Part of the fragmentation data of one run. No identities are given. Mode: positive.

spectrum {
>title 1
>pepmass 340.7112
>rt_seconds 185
#	m/e	RA
1	80.053	6
2	87.042	8
3	89.058	100
4	90.065	4
5	91.068	4
6	102.067	28
7	107.068	4
8	120.081	3
9	124.080	33
10	125.081	3
11	131.071	7
12	133.085	68
13	134.088	6
14	142.092	6
15	146.093	12
16	151.100	2
17	155.098	18
18	175.099	5
19	177.111	29
20	178.122	5
21	186.120	3
22	190.113	3
23	199.124	12
24	209.153	2
25	221.140	11
26	237.129	2
27	283.189	2
28	310.123	3
}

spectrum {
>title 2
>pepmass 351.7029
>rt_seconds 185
#	m/e	RA
1	87.042	7
2	89.058	100
3	90.052	6
4	107.070	6
5	120.078	8
6	131.068	10
7	133.083	38
8	134.088	7
9	140.026	6
10	144.078	42
11	166.089	13
12	177.108	9
13	179.974	5
14	181.064	5
15	188.103	36
16	197.108	4
17	201.128	4
18	210.119	7
19	214.119	4
20	217.095	4
21	217.153	4
22	239.147	4
23	283.177	8
24	287.151	4
25	294.104	5
26	307.064	4
27	328.126	5
28	348.944	5
}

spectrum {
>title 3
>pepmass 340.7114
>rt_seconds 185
#	m/e	RA
1	80.053	16
2	87.044	2
3	89.059	100
4	90.061	4
5	102.067	22
6	107.066	6
7	111.071	6
8	115.076	2
9	117.088	4
10	124.081	24
11	133.085	95
12	146.093	11
13	155.098	13
14	164.103	4
15	177.114	50
16	190.121	2
17	195.124	3
18	199.125	16
19	221.136	6
20	223.160	2
21	237.103	2
22	239.145	3
23	246.110	2
24	321.890	2
25	325.113	4
26	330.070	3
27	339.173	5
28	340.716	2
}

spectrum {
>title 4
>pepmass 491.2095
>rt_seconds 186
#	m/e	RA
1	117.067	5
2	133.093	5
3	143.086	8
4	161.061	6
5	185.131	6
6	229.040	5
7	255.151	5
8	255.170	5
9	275.144	10
10	297.094	6
11	309.103	6
12	310.137	6
13	311.146	6
14	383.183	21
15	401.195	13
16	402.202	6
17	402.737	6
18	411.194	5
19	412.187	6
20	413.152	15
21	435.175	7
22	453.191	14
23	459.196	5
24	473.196	19
25	476.197	7
26	488.291	5
27	489.208	17
28	491.208	100
}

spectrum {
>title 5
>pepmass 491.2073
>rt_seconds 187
#	m/e	RA
1	87.041	6
2	129.019	7
3	152.058	6
4	159.089	6
5	162.092	7
6	167.988	6
7	202.064	6
8	218.106	9
9	220.100	6
10	224.121	7
11	235.111	13
12	239.102	7
13	242.084	6
14	263.142	6
15	274.143	8
16	295.099	6
17	297.093	20
18	310.137	12
19	311.133	8
20	363.739	7
21	395.117	6
22	395.734	7
23	450.251	11
24	473.198	33
25	474.202	13
26	475.210	7
27	489.230	11
28	491.210	100
}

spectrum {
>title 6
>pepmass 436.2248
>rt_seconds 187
#	m/e	RA
1	97.063	7
2	131.048	12
3	136.076	7
4	141.101	8
5	153.104	7
6	162.090	8
7	198.121	13
8	200.149	7
9	219.079	13
10	227.045	8
11	229.074	7
12	235.096	8
13	237.093	7
14	247.072	12
15	248.277	10
16	251.075	7
17	265.084	33
18	266.086	17
19	318.119	8
20	322.142	17
21	341.209	6
22	342.959	8
23	351.153	8
24	355.152	7
25	419.190	7
26	420.288	10
27	433.735	9
28	436.227	100
}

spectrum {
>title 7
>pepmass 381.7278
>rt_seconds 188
#	m/e	RA
1	89.058	100
2	102.066	15
3	107.070	9
4	133.085	83
5	144.076	41
6	166.089	38
7	166.199	10
8	168.107	9
9	177.112	41
10	188.104	71
11	189.042	9
12	195.063	12
13	196.095	10
14	210.116	19
15	218.099	12
16	221.136	29
17	233.068	11
18	254.137	11
19	276.157	10
20	277.093	10
21	323.080	11
22	337.127	9
23	350.188	9
24	351.204	12
25	362.731	18
26	365.144	19
27	373.212	25
28	373.705	19
}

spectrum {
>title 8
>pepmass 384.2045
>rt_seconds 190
#	m/e	RA
1	89.058	11
2	90.063	2
3	109.039	2
4	133.087	4
5	135.103	3
6	142.038	2
7	144.076	7
8	166.093	4
9	174.041	2
10	205.093	2
11	210.116	8
12	216.066	2
13	227.115	2
14	232.122	2
15	233.078	2
16	251.922	2
17	254.071	2
18	334.916	2
19	342.128	2
20	356.861	2
21	373.090	2
22	373.723	3
23	374.229	2
24	377.239	2
25	380.109	2
26	381.698	4
27	382.208	5
28	384.206	100
}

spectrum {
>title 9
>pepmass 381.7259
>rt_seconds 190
#	m/e	RA
1	89.059	100
2	99.990	8
3	103.039	16
4	133.083	54
5	144.077	41
6	145.021	8
7	163.025	10
8	166.089	29
9	177.111	22
10	178.115	9
11	188.104	39
12	196.082	9
13	207.053	9
14	208.089	8
15	210.112	21
16	232.125	21
17	240.121	10
18	251.080	17
19	254.141	21
20	275.097	9
21	309.091	10
22	331.230	16
23	340.207	10
24	362.227	9
25	362.724	8
26	373.212	75
27	373.710	16
28	374.215	9
}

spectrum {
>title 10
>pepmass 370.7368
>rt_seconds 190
#	m/e	RA
1	80.055	6
2	86.068	5
3	89.059	100
4	102.066	6
5	103.041	12
6	120.077	5
7	124.083	13
8	133.084	64
9	134.086	7
10	135.097	6
11	144.078	15
12	151.098	7
13	162.091	6
14	163.141	6
15	166.094	10
16	175.100	14
17	177.110	46
18	188.103	7
19	199.124	10
20	221.137	17
21	239.147	11
22	246.188	5
23	255.167	8
24	304.332	8
25	310.184	6
26	338.716	6
27	353.213	6
28	362.233	11
}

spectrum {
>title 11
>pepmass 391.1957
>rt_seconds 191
#	m/e	RA
1	103.035	10
2	115.959	11
3	133.085	11
4	151.069	6
5	153.132	6
6	160.987	7
7	161.072	6
8	177.116	10
9	183.077	7
10	193.067	6
11	197.047	7
12	199.096	6
13	210.118	6
14	221.139	6
15	233.003	7
16	243.088	6
17	327.076	6
18	335.038	6
19	350.274	7
20	361.165	6
21	365.093	15
22	366.129	8
23	379.094	8
24	380.201	7
25	389.114	6
26	389.182	9
27	389.237	9
28	391.195	100
}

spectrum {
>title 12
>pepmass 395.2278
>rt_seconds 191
#	m/e	RA
1	76.030	7
2	80.054	12
3	87.042	13
4	89.059	92
5	90.063	7
6	91.064	7
7	124.080	11
8	133.086	100
9	134.090	11
10	144.077	37
11	146.094	13
12	155.100	20
13	166.091	30
14	177.112	69
15	178.121	8
16	186.121	8
17	188.105	25
18	199.127	20
19	210.113	14
20	217.111	7
21	221.137	16
22	232.132	11
23	243.153	11
24	251.089	7
25	276.154	8
26	365.093	15
27	393.129	22
28	393.201	10
}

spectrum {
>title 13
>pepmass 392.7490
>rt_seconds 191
#	m/e	RA
1	85.029	6
2	87.045	13
3	89.059	100
4	102.068	13
5	111.074	9
6	124.083	12
7	131.069	5
8	133.085	75
9	134.082	5
10	144.075	28
11	155.098	31
12	161.008	5
13	166.091	22
14	177.078	5
15	177.110	32
16	188.103	11
17	199.124	11
18	208.134	8
19	212.131	5
20	221.140	21
21	239.151	7
22	243.152	13
23	265.159	7
24	284.021	5
25	304.222	6
26	362.217	9
27	384.233	7
28	391.192	14
}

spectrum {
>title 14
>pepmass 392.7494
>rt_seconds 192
#	m/e	RA
1	80.051	5
2	89.058	86
3	102.066	23
4	107.070	8
5	111.072	9
6	124.080	16
7	133.085	100
8	134.092	6
9	142.095	5
10	144.077	13
11	155.101	14
12	166.088	14
13	167.069	8
14	177.111	48
15	188.104	19
16	199.125	17
17	221.138	12
18	239.143	6
19	243.155	27
20	265.163	15
21	348.403	7
22	365.087	7
23	366.102	5
24	371.225	7
25	384.204	5
26	384.240	10
27	384.736	8
28	391.197	6
}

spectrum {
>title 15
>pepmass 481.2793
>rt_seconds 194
#	m/e	RA
1	85.064	20
2	89.059	10
3	111.082	14
4	163.148	11
5	165.949	8
6	175.111	10
7	176.981	8
8	229.115	10
9	239.112	12
10	240.121	8
11	247.130	9
12	285.134	9
13	311.203	8
14	358.253	8
15	364.170	8
16	367.185	8
17	367.230	14
18	375.251	13
19	385.233	12
20	427.248	10
21	436.412	8
22	437.509	12
23	445.271	20
24	463.274	12
25	479.164	10
26	479.191	9
27	479.267	11
28	481.273	100
}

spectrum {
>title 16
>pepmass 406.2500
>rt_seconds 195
#	m/e	RA
1	80.053	12
2	87.045	11
3	89.058	90
4	90.062	5
5	91.065	3
6	102.067	22
7	111.074	10
8	124.080	26
9	133.085	100
10	134.088	11
11	135.098	4
12	146.094	10
13	155.100	22
14	157.101	3
15	163.096	3
16	164.104	11
17	168.106	4
18	175.097	3
19	177.113	49
20	190.120	7
21	193.049	15
22	199.125	14
23	221.134	11
24	243.152	3
25	265.168	4
26	353.213	3
27	403.722	3
28	404.218	3
}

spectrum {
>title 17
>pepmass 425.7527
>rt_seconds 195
#	m/e	RA
1	89.059	100
2	133.085	74
3	144.078	32
4	155.097	13
5	166.088	48
6	171.142	6
7	177.110	39
8	188.103	45
9	199.102	6
10	207.056	6
11	210.115	27
12	218.116	6
13	221.135	9
14	232.129	32
15	243.150	8
16	254.144	11
17	265.163	7
18	276.153	9
19	298.181	8
20	378.690	6
21	395.227	8
22	403.708	10
23	406.247	12
24	414.766	15
25	415.271	6
26	417.237	48
27	417.744	6
28	418.233	9
}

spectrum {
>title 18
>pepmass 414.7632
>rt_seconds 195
#	m/e	RA
1	87.050	5
2	89.059	100
3	111.083	4
4	117.091	5
5	124.079	10
6	133.084	71
7	134.089	6
8	146.084	10
9	155.100	9
10	164.102	5
11	166.089	14
12	168.106	8
13	177.112	43
14	188.101	15
15	199.123	15
16	221.138	18
17	243.149	19
18	254.152	4
19	283.172	6
20	287.173	6
21	294.162	5
22	301.157	5
23	309.196	6
24	395.221	4
25	397.247	6
26	406.248	15
27	406.750	8
28	413.212	7
}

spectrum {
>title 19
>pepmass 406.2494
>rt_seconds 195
#	m/e	RA
1	80.054	11
2	89.059	71
3	90.060	4
4	102.067	16
5	107.071	3
6	108.144	3
7	111.071	11
8	124.081	23
9	126.094	4
10	131.068	4
11	133.085	100
12	134.090	8
13	155.100	42
14	164.104	4
15	175.095	6
16	177.112	55
17	178.117	4
18	186.116	4
19	193.051	6
20	199.124	21
21	199.217	3
22	209.116	4
23	221.139	13
24	222.139	8
25	243.159	4
26	265.167	7
27	277.036	3
28	309.193	3
}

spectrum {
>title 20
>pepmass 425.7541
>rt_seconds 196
#	m/e	RA
1	89.058	95
2	90.019	8
3	90.062	9
4	113.060	10
5	133.085	100
6	144.077	17
7	160.035	8
8	166.092	21
9	173.081	8
10	177.111	24
11	178.114	14
12	188.104	33
13	189.102	10
14	210.115	38
15	215.097	9
16	217.102	9
17	221.131	9
18	232.127	18
19	233.075	8
20	240.116	9
21	254.139	18
22	265.174	10
23	276.151	18
24	304.137	8
25	373.222	9
26	415.252	11
27	417.240	46
28	417.750	16
}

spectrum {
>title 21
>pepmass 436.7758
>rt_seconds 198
#	m/e	RA
1	80.054	7
2	89.059	100
3	90.064	4
4	102.068	9
5	124.078	7
6	133.060	6
7	133.085	80
8	134.087	15
9	144.076	11
10	155.099	24
11	156.100	5
12	166.093	10
13	168.111	4
14	175.095	5
15	177.111	50
16	178.118	5
17	188.103	25
18	199.125	17
19	210.117	14
20	221.137	31
21	232.127	6
22	243.151	16
23	265.165	12
24	276.153	4
25	295.693	4
26	397.247	4
27	428.262	16
28	435.224	14
}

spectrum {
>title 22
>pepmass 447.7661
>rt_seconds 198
#	m/e	RA
1	87.042	10
2	89.059	100
3	90.061	7
4	124.084	12
5	133.083	74
6	135.098	8
7	144.076	57
8	166.088	23
9	177.111	32
10	178.118	9
11	188.103	45
12	199.092	8
13	210.114	26
14	221.135	31
15	232.131	22
16	233.127	10
17	243.152	9
18	254.142	16
19	265.167	10
20	276.159	18
21	277.090	12
22	298.172	8
23	321.120	8
24	353.213	9
25	425.722	9
26	429.276	7
27	439.257	72
28	439.759	19
}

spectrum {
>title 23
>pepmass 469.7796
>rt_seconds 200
#	m/e	RA
1	89.058	57
2	130.048	9
3	133.085	100
4	134.092	15
5	144.076	45
6	155.098	13
7	166.072	11
8	166.091	15
9	177.109	24
10	178.121	15
11	188.101	44
12	199.123	10
13	210.123	15
14	221.141	26
15	232.131	33
16	243.113	13
17	243.153	9
18	254.121	11
19	254.145	11
20	298.166	13
21	350.195	10
22	360.157	9
23	391.090	9
24	450.273	39
25	461.270	80
26	461.767	40
27	468.223	13
28	469.778	29
}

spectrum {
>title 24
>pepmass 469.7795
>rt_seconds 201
#	m/e	RA
1	89.059	100
2	90.062	12
3	117.090	12
4	133.085	71
5	144.075	29
6	166.091	41
7	177.112	47
8	188.099	23
9	210.113	41
10	221.139	11
11	232.129	17
12	243.153	18
13	254.138	31
14	265.166	10
15	276.157	12
16	298.167	14
17	303.115	11
18	309.192	15
19	406.262	8
20	414.890	8
21	450.271	16
22	450.315	12
23	450.772	21
24	458.788	18
25	461.270	48
26	461.770	25
27	462.263	12
28	467.277	12
}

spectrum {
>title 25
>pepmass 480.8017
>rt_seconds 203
#	m/e	RA
1	80.052	8
2	89.059	84
3	90.063	5
4	102.068	9
5	107.071	11
6	124.076	8
7	131.072	7
8	133.085	100
9	144.073	12
10	166.090	26
11	177.111	41
12	179.102	7
13	188.105	13
14	195.118	5
15	199.127	15
16	210.116	10
17	221.140	23
18	222.143	8
19	243.139	15
20	254.146	7
21	265.168	10
22	309.186	6
23	443.246	9
24	461.255	6
25	472.287	12
26	472.795	7
27	479.249	26
28	480.797	7
}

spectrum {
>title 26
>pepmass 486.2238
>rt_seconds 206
#	m/e	RA
1	123.076	5
2	138.090	20
3	139.097	4
4	143.124	3
5	166.089	4
6	168.065	23
7	182.080	10
8	188.108	4
9	199.085	5
10	216.876	4
11	226.084	7
12	227.122	3
13	229.101	6
14	235.076	5
15	239.118	3
16	258.115	4
17	268.098	4
18	271.134	4
19	289.113	10
20	299.139	3
21	303.131	4
22	304.121	7
23	345.143	57
24	346.150	10
25	349.140	100
26	350.136	19
27	413.113	3
28	486.226	25
}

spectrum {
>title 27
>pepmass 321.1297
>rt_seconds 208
#	m/e	RA
1	99.030	2
2	112.087	2
3	124.072	2
4	135.067	4
5	144.095	2
6	148.076	9
7	163.002	2
8	166.087	11
9	167.048	2
10	167.097	3
11	167.970	3
12	180.080	3
13	194.077	3
14	195.086	1
15	215.129	2
16	230.073	2
17	230.126	2
18	231.063	4
19	249.098	2
20	259.090	2
21	276.881	2
22	288.131	2
23	301.128	3
24	301.162	4
25	302.162	2
26	303.187	2
27	319.164	1
28	321.130	100
}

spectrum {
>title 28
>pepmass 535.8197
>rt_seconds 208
#	m/e	RA
1	89.059	100
2	133.085	92
3	135.099	8
4	144.076	32
5	149.022	17
6	166.089	20
7	177.112	63
8	188.103	25
9	193.049	58
10	210.117	32
11	221.135	22
12	232.128	22
13	237.076	12
14	276.153	13
15	516.824	12
16	519.239	21
17	520.252	12
18	523.238	22
19	523.739	13
20	524.743	9
21	524.831	13
22	525.332	23
23	527.310	96
24	527.807	43
25	528.314	12
26	533.221	21
27	533.846	9
28	535.818	48
}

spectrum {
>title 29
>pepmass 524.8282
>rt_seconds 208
#	m/e	RA
1	87.042	17
2	89.058	86
3	102.067	14
4	124.080	15
5	133.086	100
6	144.079	6
7	166.088	20
8	177.110	46
9	188.100	11
10	199.123	8
11	210.119	12
12	221.138	30
13	223.148	6
14	232.128	9
15	239.144	10
16	243.149	10
17	254.138	8
18	265.163	21
19	274.180	10
20	295.696	12
21	309.185	6
22	463.198	7
23	485.291	6
24	505.229	6
25	508.302	6
26	516.811	6
27	522.242	7
28	523.271	21
}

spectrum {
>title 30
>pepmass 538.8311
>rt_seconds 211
#	m/e	RA
1	86.095	6
2	87.042	19
3	89.058	61
4	90.063	6
5	117.088	8
6	124.079	9
7	129.083	9
8	133.084	100
9	146.089	7
10	155.097	20
11	177.082	6
12	177.110	33
13	199.127	13
14	221.136	30
15	239.133	7
16	243.151	15
17	269.216	6
18	287.179	7
19	322.103	7
20	331.128	7
21	371.231	10
22	407.080	7
23	411.133	6
24	468.034	7
25	471.796	7
26	499.229	7
27	535.778	7
28	537.242	7
}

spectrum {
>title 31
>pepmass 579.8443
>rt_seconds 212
#	m/e	RA
1	87.042	13
2	89.060	66
3	133.085	77
4	134.094	15
5	144.074	9
6	149.022	21
7	166.093	12
8	177.110	41
9	193.048	76
10	199.121	18
11	210.114	14
12	221.137	24
13	232.132	14
14	237.075	26
15	254.142	21
16	276.156	12
17	298.175	10
18	342.188	8
19	563.269	33
20	564.285	17
21	568.849	22
22	569.350	13
23	569.861	13
24	571.329	58
25	571.832	17
26	577.376	18
27	577.863	8
28	579.848	100
}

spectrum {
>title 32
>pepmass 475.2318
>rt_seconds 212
#	m/e	RA
1	99.041	30
2	111.080	10
3	122.061	11
4	131.084	13
5	156.097	10
6	178.075	9
7	187.109	14
8	199.111	12
9	207.130	10
10	211.107	15
11	215.104	10
12	223.147	19
13	229.125	15
14	242.152	9
15	261.116	11
16	269.149	15
17	271.171	11
18	273.178	9
19	295.205	9
20	318.180	10
21	351.208	19
22	352.140	16
23	359.178	25
24	387.222	15
25	429.233	23
26	457.226	39
27	458.220	25
28	475.233	100
}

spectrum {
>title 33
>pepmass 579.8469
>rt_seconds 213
#	m/e	RA
1	89.060	89
2	102.067	16
3	133.053	14
4	133.084	88
5	149.022	32
6	155.100	15
7	177.113	51
8	188.104	61
9	193.048	44
10	221.138	47
11	232.134	32
12	237.074	16
13	238.076	15
14	254.146	19
15	276.161	13
16	287.090	16
17	298.173	24
18	392.841	13
19	514.735	14
20	563.274	37
21	568.856	42
22	569.352	53
23	571.333	59
24	571.833	50
25	577.242	15
26	577.364	53
27	577.876	16
28	579.842	100
}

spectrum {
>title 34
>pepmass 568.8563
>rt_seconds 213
#	m/e	RA
1	89.059	100
2	112.043	9
3	129.057	11
4	131.063	8
5	133.084	87
6	134.092	17
7	146.094	13
8	155.101	15
9	166.087	22
10	175.089	9
11	177.110	65
12	187.145	7
13	188.101	16
14	197.094	8
15	210.118	30
16	221.141	34
17	232.130	9
18	254.142	20
19	276.158	21
20	338.000	7
21	354.117	7
22	394.989	7
23	538.843	7
24	560.360	10
25	561.349	12
26	565.325	10
27	567.299	43
28	568.850	18
}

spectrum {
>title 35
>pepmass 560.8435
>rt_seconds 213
#	m/e	RA
1	80.053	18
2	88.046	6
3	89.059	100
4	111.072	9
5	120.075	6
6	124.081	15
7	131.072	16
8	133.084	85
9	155.101	13
10	175.090	8
11	177.112	65
12	178.110	7
13	193.046	28
14	199.126	20
15	221.079	7
16	221.140	25
17	237.073	10
18	243.144	13
19	309.186	6
20	320.115	8
21	327.193	8
22	441.273	11
23	529.323	6
24	543.945	6
25	547.356	6
26	559.183	6
27	559.303	6
28	560.835	18
}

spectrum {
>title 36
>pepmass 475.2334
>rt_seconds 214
#	m/e	RA
1	95.047	18
2	119.086	9
3	177.092	7
4	178.090	6
5	185.091	8
6	187.106	7
7	195.117	6
8	197.093	11
9	211.074	7
10	223.149	6
11	225.128	6
12	229.119	6
13	245.096	6
14	247.126	6
15	263.144	6
16	275.145	6
17	321.146	7
18	351.195	10
19	367.196	10
20	397.197	8
21	413.229	7
22	422.202	6
23	439.213	15
24	457.225	10
25	458.221	6
26	459.229	6
27	472.243	6
28	475.235	100
}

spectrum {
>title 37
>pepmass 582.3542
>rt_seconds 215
#	m/e	RA
1	87.042	21
2	89.061	66
3	89.113	10
4	102.065	9
5	133.085	100
6	155.105	13
7	160.057	10
8	168.111	9
9	177.111	58
10	179.124	11
11	188.104	9
12	190.118	9
13	191.088	11
14	199.127	26
15	221.135	26
16	243.154	11
17	259.097	10
18	261.136	17
19	265.167	18
20	279.056	9
21	343.115	9
22	441.289	10
23	449.187	10
24	534.338	13
25	562.310	11
26	579.270	11
27	580.354	9
28	582.360	24
}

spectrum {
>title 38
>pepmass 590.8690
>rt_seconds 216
#	m/e	RA
1	80.055	15
2	87.044	7
3	89.058	59
4	131.065	8
5	133.085	100
6	134.057	7
7	134.091	14
8	176.878	9
9	177.109	36
10	221.136	37
11	222.139	11
12	232.130	16
13	237.129	9
14	250.131	7
15	254.142	14
16	267.175	11
17	283.171	17
18	309.207	8
19	318.200	9
20	351.072	8
21	353.230	8
22	370.024	8
23	547.335	8
24	587.270	8
25	589.236	8
26	589.305	12
27	589.339	12
28	590.861	11
}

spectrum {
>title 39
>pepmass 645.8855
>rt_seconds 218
#	m/e	RA
1	89.059	31
2	122.065	5
3	133.085	37
4	144.077	20
5	166.089	7
6	177.112	21
7	193.050	4
8	199.128	8
9	232.129	7
10	254.144	13
11	276.152	15
12	298.165	5
13	317.715	5
14	634.900	21
15	635.399	10
16	635.901	5
17	636.406	5
18	637.377	27
19	637.878	25
20	638.402	5
21	643.292	4
22	643.338	5
23	643.409	58
24	643.907	22
25	644.004	16
26	644.183	6
27	644.287	5
28	645.885	100
}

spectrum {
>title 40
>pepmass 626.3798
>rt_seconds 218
#	m/e	RA
1	87.043	3
2	89.060	10
3	133.085	24
4	155.098	3
5	177.111	10
6	199.121	3
7	221.139	10
8	243.944	5
9	245.937	8
10	247.932	5
11	250.914	3
12	265.163	4
13	269.948	4
14	287.943	4
15	289.946	4
16	309.953	3
17	393.964	4
18	394.974	3
19	476.995	5
20	477.988	4
21	541.008	7
22	559.019	5
23	615.351	4
24	622.030	7
25	623.032	100
26	623.885	4
27	624.036	29
28	624.330	4
}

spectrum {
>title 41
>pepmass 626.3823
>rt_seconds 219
#	m/e	RA
1	89.059	6
2	133.086	6
3	177.109	5
4	199.126	2
5	212.916	4
6	221.134	2
7	225.927	2
8	243.154	5
9	243.936	2
10	245.934	4
11	246.923	6
12	247.931	5
13	250.916	2
14	269.935	3
15	274.931	2
16	287.945	2
17	289.946	3
18	292.924	2
19	351.955	3
20	393.974	3
21	394.968	2
22	414.986	2
23	478.982	3
24	541.008	10
25	559.016	3
26	622.026	6
27	623.032	100
28	624.035	33
}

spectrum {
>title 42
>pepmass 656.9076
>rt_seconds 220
#	m/e	RA
1	87.045	12
2	89.059	45
3	133.085	100
4	177.016	13
5	177.112	43
6	200.137	13
7	210.117	23
8	215.800	11
9	221.136	24
10	230.153	10
11	232.132	19
12	241.121	10
13	251.106	11
14	259.117	10
15	298.168	12
16	300.896	10
17	327.192	15
18	328.219	12
19	335.025	11
20	354.224	10
21	426.261	38
22	440.245	10
23	441.273	10
24	496.289	11
25	539.259	10
26	551.848	10
27	652.931	11
28	655.349	40
}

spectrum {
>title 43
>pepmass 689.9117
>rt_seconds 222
#	m/e	RA
1	89.060	15
2	103.079	13
3	124.080	16
4	133.087	40
5	144.070	8
6	166.088	14
7	168.107	8
8	177.113	32
9	221.139	18
10	263.095	8
11	289.009	11
12	299.146	9
13	317.703	9
14	329.932	9
15	360.172	11
16	427.774	10
17	541.339	10
18	583.054	10
19	613.363	10
20	678.924	23
21	679.414	10
22	679.913	11
23	681.406	12
24	686.745	13
25	687.342	8
26	687.435	56
27	687.927	13
28	689.907	100
}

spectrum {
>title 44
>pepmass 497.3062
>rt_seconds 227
#	m/e	RA
1	80.054	14
2	87.041	18
3	89.060	71
4	133.087	32
5	134.089	22
6	166.085	18
7	169.090	17
8	171.118	21
9	177.111	25
10	182.059	14
11	192.092	16
12	207.137	16
13	215.130	53
14	239.141	15
15	247.174	37
16	267.137	16
17	279.177	16
18	357.130	17
19	398.344	16
20	407.224	16
21	416.353	16
22	428.098	17
23	433.262	16
24	443.244	14
25	461.250	100
26	462.255	20
27	479.264	85
28	480.270	25
}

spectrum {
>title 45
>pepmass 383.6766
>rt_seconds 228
#	m/e	RA
1	96.045	5
2	122.060	4
3	123.082	6
4	139.071	5
5	152.058	6
6	152.951	4
7	185.016	4
8	199.103	6
9	206.158	4
10	214.099	5
11	225.089	7
12	235.115	5
13	236.935	4
14	260.125	6
15	268.921	4
16	287.129	6
17	317.847	6
18	318.072	4
19	318.121	9
20	354.676	6
21	358.980	6
22	360.026	5
23	361.174	7
24	369.180	5
25	369.677	6
26	374.664	13
27	381.267	5
28	383.678	100
}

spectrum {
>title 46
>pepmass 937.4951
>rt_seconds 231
#	m/e	RA
1	251.143	3
2	367.230	3
3	381.242	3
4	385.237	2
5	399.252	4
6	403.253	3
7	409.238	4
8	421.267	3
9	427.246	14
10	428.254	3
11	435.278	3
12	445.260	8
13	446.256	2
14	457.223	4
15	463.269	49
16	464.272	13
17	467.308	3
18	479.204	43
19	480.207	10
20	481.212	4
21	481.280	100
22	482.283	28
23	483.285	6
24	497.214	13
25	498.211	3
26	499.287	3
27	933.416	2
28	935.424	4
}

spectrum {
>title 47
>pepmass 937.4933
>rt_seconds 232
#	m/e	RA
1	171.118	5
2	199.107	3
3	281.190	3
4	325.177	3
5	367.193	5
6	409.229	3
7	427.248	7
8	428.249	3
9	435.270	3
10	445.257	6
11	449.284	3
12	457.216	5
13	463.270	34
14	464.271	12
15	467.152	3
16	467.301	8
17	468.315	3
18	476.222	3
19	479.203	100
20	480.205	25
21	481.214	8
22	481.280	79
23	482.283	25
24	497.216	29
25	498.225	12
26	713.811	4
27	721.806	3
28	935.416	13
}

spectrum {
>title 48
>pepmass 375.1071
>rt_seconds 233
#	m/e	RA
1	123.114	11
2	143.067	10
3	183.025	10
4	192.104	22
5	199.128	13
6	213.154	10
7	214.092	10
8	233.067	9
9	241.067	11
10	248.803	9
11	259.171	10
12	265.120	11
13	273.045	13
14	275.054	9
15	276.153	14
16	301.029	9
17	301.184	10
18	302.037	13
19	313.009	10
20	318.071	10
21	319.141	11
22	330.068	11
23	345.061	100
24	346.058	14
25	355.280	12
26	358.123	10
27	360.088	36
28	373.252	13
}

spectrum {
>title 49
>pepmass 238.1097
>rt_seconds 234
#	m/e	RA
1	100.101	5
2	137.058	3
3	171.118	2
4	179.132	3
5	207.091	3
6	221.113	2
7	224.098	8
8	225.091	3
9	225.116	2
10	226.093	5
11	227.094	3
12	238.110	100
}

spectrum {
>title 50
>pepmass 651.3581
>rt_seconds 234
#	m/e	RA
1	133.084	10
2	135.101	6
3	140.071	7
4	166.093	9
5	177.115	8
6	180.105	6
7	217.137	7
8	220.157	8
9	257.155	7
10	262.081	8
11	298.178	9
12	312.166	9
13	331.145	7
14	358.067	8
15	359.137	12
16	383.171	7
17	388.071	10
18	391.241	6
19	420.656	8
20	436.113	6
21	452.223	6
22	475.221	7
23	477.548	10
24	502.688	6
25	606.323	6
26	607.024	6
27	634.455	6
28	651.363	100
}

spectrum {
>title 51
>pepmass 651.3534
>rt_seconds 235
#	m/e	RA
1	89.055	6
2	91.056	6
3	107.060	7
4	110.075	11
5	205.017	6
6	237.107	6
7	254.078	6
8	255.113	6
9	259.146	6
10	271.014	9
11	272.059	7
12	287.174	9
13	291.219	7
14	318.121	8
15	345.105	7
16	352.028	10
17	379.197	6
18	538.544	8
19	581.111	7
20	586.913	8
21	593.216	6
22	604.382	8
23	606.038	9
24	607.011	10
25	610.365	6
26	631.403	8
27	644.855	7
28	651.360	100
}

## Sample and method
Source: Homo sapiens
Instrument: maXis
Study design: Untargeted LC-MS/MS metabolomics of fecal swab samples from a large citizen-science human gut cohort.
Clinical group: healthy
Material: feces
Extract: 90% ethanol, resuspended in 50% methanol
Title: AmericanGut3K dataset
Repository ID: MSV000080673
